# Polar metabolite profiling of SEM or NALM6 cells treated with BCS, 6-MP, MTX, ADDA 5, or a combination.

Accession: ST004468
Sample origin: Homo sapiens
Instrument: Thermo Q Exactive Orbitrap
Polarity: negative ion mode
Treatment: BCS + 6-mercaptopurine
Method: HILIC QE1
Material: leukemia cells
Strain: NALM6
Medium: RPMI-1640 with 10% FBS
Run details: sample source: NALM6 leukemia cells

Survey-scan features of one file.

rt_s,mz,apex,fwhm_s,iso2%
297,257.971,1.0e6,6,-
297,322.981,9.4e5,5,-
297,290.991,9.4e5,10,-
297,316.040,9.2e5,4,-
297,231.051,8.8e5,5,-
297,306.967,7.3e5,7,-
297,198.004,6.8e5,11,-
297,321.001,6.7e5,4,-
297,229.959,6.5e5,10,-
297,139.005,6.2e5,8,-
297,258.000,6.2e5,8,-
297,245.048,6.1e5,5,-
297,114.020,6.0e5,11,-
297,319.004,5.3e5,7,-
297,372.958,5.1e5,10,-
297,338.976,4.5e5,3,-
297,181.026,4.3e5,11,-
300,276.988,5.8e6,3,-
300,269.039,5.6e6,6,-
300,249.062,5.1e6,4,-
300,260.993,4.7e6,4,-
300,275.980,3.6e6,4,-
300,273.977,3.3e6,5,11
300,303.975,3.3e6,4,-
300,272.003,3.3e6,6,-
300,426.937,3.2e6,3,-
300,232.974,2.5e6,5,-
300,416.947,2.4e6,5,-
300,380.986,2.3e6,4,-
300,350.009,2.2e6,3,-
300,377.033,1.9e6,5,-
300,410.960,1.8e6,3,-
300,231.990,1.6e6,5,-
300,382.985,1.4e6,10,-
300,261.981,1.4e6,5,-
300,229.977,1.4e6,4,-
300,255.233,1.3e6,6,-
300,426.955,1.1e6,3,-
300,322.981,7.7e5,4,-
300,283.265,7.5e5,6,-
300,130.023,7.1e5,10,-
300,294.994,6.3e5,8,-
300,225.052,6.2e5,6,-
300,366.987,6.2e5,8,-
300,242.176,6.1e5,5,-
300,153.067,5.8e5,10,-
300,394.756,5.0e5,5,-
300,458.903,4.9e5,18,-
300,152.047,4.8e5,8,-
300,151.994,4.7e5,8,-
300,248.078,4.6e5,8,-
300,584.977,4.6e5,8,-
302,128.035,5.9e6,49,-
302,136.040,3.8e6,11,-
302,144.030,7.3e5,10,-
303,245.972,3.3e6,3,-
308,229.987,5.6e6,9,-
308,269.039,5.3e6,11,-
308,233.031,5.3e6,9,-
308,276.988,4.9e6,3,-
308,364.991,4.8e6,11,-
308,350.976,4.2e6,9,11
308,363.997,3.6e6,11,-
308,249.062,2.6e6,3,-
308,416.947,2.4e6,3,-
308,426.937,2.3e6,3,-
308,351.012,2.0e6,10,7
308,275.980,1.8e6,9,-
308,303.975,1.7e6,10,-
308,232.974,1.3e6,9,-
308,255.233,1.3e6,11,-
308,625.950,1.0e6,9,-
308,231.990,9.5e5,6,-
308,289.038,8.3e5,4,-
308,231.051,8.2e5,3,-
308,233.982,7.8e5,10,-
308,274.000,7.5e5,10,-
308,366.987,5.8e5,7,-
308,245.982,5.6e5,10,-
308,242.176,4.9e5,9,-
308,231.983,4.7e5,11,-
308,365.975,4.4e5,3,-
309,214.072,2.2e6,10,-
309,812.921,1.7e6,11,-
309,367.006,1.1e6,9,-
309,780.950,4.7e5,8,-
311,380.987,1.3e6,11,-
311,272.003,3.0e6,8,-
311,377.034,1.8e6,10,-
311,273.977,1.6e6,10,-
311,126.986,1.2e6,11,-
311,277.009,1.2e6,12,-
311,379.979,1.1e6,13,-
311,139.989,7.9e5,8,-
311,365.994,7.6e5,12,-
311,270.043,7.0e5,13,-
311,395.000,5.8e5,4,-
311,212.075,5.7e5,8,-
311,727.997,4.8e5,10,-
314,134.047,4.4e5,58,-
316,276.017,2.9e6,11,-
316,245.972,2.1e6,5,-
316,217.020,1.6e6,10,-
316,316.040,8.3e5,3,-
316,246.023,7.7e5,4,-
316,187.022,7.5e5,8,-
316,261.010,5.8e5,12,-
316,245.015,5.5e5,13,-
319,234.034,9.2e5,3,-
319,226.997,5.0e5,2,-
324,269.039,5.5e6,11,-
324,335.017,5.4e6,11,-
324,138.002,3.8e6,8,-
324,111.009,3.6e6,8,-
324,99.009,3.2e6,6,-
324,272.003,3.1e6,11,-
324,229.987,2.4e6,11,15
324,350.009,1.8e6,11,-
324,426.938,1.6e6,11,-
324,377.034,1.4e6,8,-
324,255.233,1.1e6,12,-
324,289.038,9.2e5,11,-
324,379.979,8.8e5,5,-
324,373.022,7.9e5,8,-
324,305.052,7.8e5,21,-
324,319.003,6.0e5,30,-
324,94.981,5.9e5,13,-
324,274.000,4.7e5,11,-
324,167.994,4.7e5,11,-
324,205.987,4.5e5,10,-
324,196.979,4.4e5,11,-
324,247.046,4.4e5,8,-
324,150.067,4.3e5,11,-
326,112.988,3.8e6,6,-
326,276.988,2.7e6,8,-
326,812.921,2.4e6,6,-
326,245.972,2.2e6,5,6
326,641.945,1.1e6,4,-
326,410.961,7.1e5,4,-
326,367.006,6.8e5,8,-
326,814.918,4.8e5,6,-
327,89.025,5.5e6,14,-
327,277.944,4.9e5,5,-
329,99.009,5.3e6,8,-
329,217.035,4.3e5,11,-
330,474.959,6.2e5,14,-
330,390.037,2.1e6,4,-
330,409.044,1.4e6,4,-
330,382.966,1.2e6,4,-
330,234.034,9.8e5,10,-
330,608.976,4.4e5,3,-
330,309.985,4.2e5,4,-
334,302.985,1.0e6,8,-
334,277.019,5.1e5,10,-
335,335.017,3.4e6,19,-
335,245.972,2.7e6,3,-
335,641.945,2.2e6,3,-
335,426.938,2.2e6,10,-
335,586.993,1.9e6,9,-
335,625.950,1.7e6,3,-
335,410.961,9.3e5,3,-
335,261.967,8.0e5,5,-
335,408.047,6.0e5,12,-
335,426.955,5.6e5,5,-
335,321.047,4.4e5,8,-
335,350.976,1.3e6,8,-
335,228.993,7.8e5,13,-
335,210.983,4.6e5,18,-
335,577.003,4.3e5,7,-
337,347.026,5.6e6,14,4
337,726.995,5.5e6,19,13
337,537.010,5.3e6,8,5
337,85.030,4.3e6,19,-
337,190.036,4.1e6,19,-
337,116.072,2.9e6,8,-
337,272.003,2.5e6,8,-
337,390.037,2.4e6,10,-
337,409.044,2.1e6,8,-
337,102.020,2.0e6,19,-
337,350.009,1.9e6,13,-
337,83.014,1.9e6,19,-
337,124.988,1.7e6,19,-
337,192.023,1.6e6,19,-
337,216.015,1.4e6,18,-
337,373.022,1.4e6,8,-
337,229.987,1.3e6,19,-
337,365.036,1.0e6,6,-
337,208.986,1.0e6,26,-
337,401.058,8.7e5,7,-
337,98.025,8.1e5,56,-
337,189.004,5.8e5,18,-
337,284.845,4.6e5,13,-
337,398.957,4.3e5,10,-
338,112.954,2.5e6,13,-
338,556.024,2.4e6,16,-
338,126.986,1.3e6,30,-
338,187.022,1.3e6,19,-
338,229.016,1.1e6,8,-
338,351.012,9.7e5,19,-
338,293.176,5.0e5,18,-
338,100.012,4.9e5,22,-
338,254.016,4.2e5,5,-
339,245.016,1.2e6,23,-
340,174.017,4.0e6,6,-
340,217.021,3.0e6,18,11
340,276.988,2.9e6,8,-
340,316.040,1.7e6,3,-
340,246.023,1.2e6,3,-
340,261.010,1.1e6,8,-
340,167.994,5.4e5,19,-
340,390.050,4.8e5,8,-
340,427.940,4.8e5,8,-
342,349.014,7.5e5,3,-
343,114.056,3.7e6,6,-
343,383.047,2.9e6,10,-
343,165.041,2.6e6,19,-
343,255.233,1.3e6,11,-
343,71.014,1.2e6,21,-
343,209.031,1.2e6,21,-
343,364.053,1.1e6,20,-
343,553.005,7.3e5,14,-
343,145.003,4.6e5,19,-
344,260.993,1.7e6,19,-
344,307.003,1.4e6,17,-
344,350.993,1.1e6,11,-
344,306.019,9.2e5,15,-
344,276.073,9.0e5,13,-
345,116.072,3.6e6,10,-
345,122.086,3.2e6,18,-
345,272.003,2.3e6,10,-
345,148.033,7.2e5,19,-
345,780.949,6.3e5,29,-
345,395.000,5.0e5,4,-
345,748.977,4.4e5,6,-
346,154.999,3.5e6,21,-
346,232.975,6.0e5,11,-
348,120.070,1.7e6,8,-
348,110.025,1.6e6,29,-
348,141.017,1.2e6,10,-
348,384.976,9.7e5,21,-
348,169.008,5.5e5,43,-
348,217.035,5.3e5,8,-
348,192.030,5.3e5,18,-
348,129.031,5.2e5,30,-
348,146.018,5.0e5,21,-
350,226.997,2.4e6,19,-
350,337.042,2.3e6,10,-
350,245.031,1.2e6,6,-
350,363.038,1.1e6,13,-
350,254.016,4.4e5,5,-
350,201.026,4.3e5,13,-
351,117.019,1.3e6,10,-
353,355.052,2.8e6,10,-
353,245.972,7.9e5,5,-
354,174.017,2.3e6,6,-
358,172.025,6.4e6,6,-
358,452.041,6.1e6,3,-
358,163.025,6.0e6,11,-
358,321.001,5.8e6,3,-
358,377.053,5.7e6,4,-
358,274.057,5.7e6,3,-
358,269.039,5.6e6,4,1
358,493.065,5.5e6,5,-
358,304.068,5.4e6,3,-
358,228.013,5.4e6,4,34
358,159.030,5.0e6,6,-
358,123.999,5.0e6,6,-
358,275.041,4.9e6,3,-
358,518.964,4.6e6,4,13
358,595.098,4.5e6,4,-
358,117.019,4.5e6,6,-
358,307.003,4.5e6,3,-
358,125.024,4.4e6,6,-
358,119.035,4.1e6,6,-
358,350.994,4.0e6,3,2
358,247.046,3.7e6,3,30
358,135.057,3.6e6,6,-
358,137.036,3.6e6,6,-
358,207.051,3.5e6,8,-
358,109.041,3.5e6,6,-
358,413.067,3.4e6,4,-
358,149.036,3.3e6,5,-
358,245.031,3.3e6,3,-
358,273.073,3.2e6,3,-
358,120.999,3.2e6,3,-
358,335.017,3.2e6,3,-
358,161.009,3.1e6,6,-
358,323.063,3.1e6,5,-
358,142.015,3.0e6,6,-
358,123.056,3.0e6,6,-
358,183.078,3.0e6,5,-
358,127.004,3.0e6,13,-
358,71.014,2.9e6,6,-
358,113.025,2.9e6,6,-
358,587.111,2.8e6,3,-
358,150.067,2.7e6,6,-
358,165.997,2.7e6,6,-
358,146.046,2.7e6,6,-
358,291.036,2.6e6,4,-
358,505.003,2.6e6,4,-
358,121.041,2.6e6,6,-
358,139.999,2.5e6,6,-
358,189.041,2.5e6,6,-
358,287.041,2.5e6,4,-
358,155.993,2.5e6,6,-
358,157.025,2.4e6,6,-
358,291.009,2.4e6,3,-
358,432.062,2.3e6,4,-
358,217.035,2.2e6,6,-
358,254.016,2.2e6,3,-
358,181.026,2.2e6,6,-
358,436.046,2.2e6,3,-
358,164.059,2.2e6,6,-
358,161.046,2.2e6,6,-
358,259.985,2.1e6,3,-
358,378.988,2.1e6,3,40
358,277.057,2.1e6,3,-
358,123.009,2.0e6,6,-
358,272.003,2.0e6,4,-
358,138.002,2.0e6,6,-
358,271.058,2.0e6,3,-
358,113.036,1.9e6,6,-
358,247.027,1.9e6,4,-
358,292.068,1.9e6,3,-
358,155.046,1.9e6,6,-
358,212.057,1.9e6,5,-
358,169.062,1.8e6,6,-
358,201.088,1.8e6,6,-
358,265.057,1.8e6,3,-
358,83.014,1.7e6,6,-
358,259.978,1.7e6,4,-
358,333.047,1.7e6,4,-
358,397.964,1.7e6,3,-
358,302.052,1.7e6,4,-
358,256.047,1.7e6,3,-
358,311.053,1.7e6,4,-
358,465.070,1.7e6,4,-
358,342.095,1.6e6,4,-
358,246.062,1.6e6,4,-
358,492.069,1.6e6,5,-
358,180.013,1.5e6,5,-
358,431.095,1.4e6,3,-
358,389.074,1.4e6,4,-
358,229.083,1.4e6,3,-
358,248.078,1.4e6,4,-
358,163.051,1.4e6,6,-
358,133.014,1.4e6,6,-
358,263.041,1.4e6,3,-
358,348.030,1.4e6,4,-
358,305.052,1.3e6,4,-
358,171.041,1.3e6,5,-
358,183.030,1.3e6,6,-
358,259.046,1.3e6,4,-
358,301.068,1.3e6,4,-
358,303.037,1.3e6,4,-
358,353.009,1.2e6,4,-
358,276.988,1.2e6,4,-
358,385.090,1.2e6,4,-
358,219.015,1.2e6,6,-
358,300.019,1.2e6,2,-
358,127.040,1.2e6,5,-
358,351.012,1.2e6,3,-
358,193.035,1.1e6,5,-
358,140.035,1.1e6,6,-
358,376.058,1.1e6,4,-
358,115.040,1.1e6,6,-
358,380.057,1.1e6,3,-
358,439.046,1.1e6,4,-
358,202.072,1.1e6,6,-
358,227.068,1.1e6,3,-
358,73.030,1.0e6,6,-
358,216.052,1.0e6,6,-
358,229.987,1.0e6,4,-
358,201.052,1.0e6,5,-
358,594.100,9.9e5,5,-
358,246.023,9.9e5,4,-
358,203.056,9.8e5,5,-
358,258.062,9.7e5,4,-
358,139.051,9.7e5,6,-
358,185.987,9.5e5,6,-
358,230.067,9.4e5,3,-
358,300.073,9.3e5,4,-
358,316.040,9.3e5,4,-
358,131.035,9.2e5,6,-
358,201.982,9.1e5,6,-
358,317.052,9.1e5,3,-
358,116.035,9.0e5,6,-
358,234.034,8.9e5,3,-
358,244.047,8.7e5,3,-
358,303.084,8.6e5,4,-
358,254.079,8.4e5,4,-
358,381.970,8.4e5,5,-
358,413.085,8.4e5,4,-
358,133.041,8.3e5,6,-
358,284.042,8.2e5,4,-
358,228.052,8.1e5,4,-
358,447.090,8.1e5,4,-
358,276.072,8.1e5,4,-
358,350.009,7.9e5,4,-
358,657.054,7.6e5,6,-
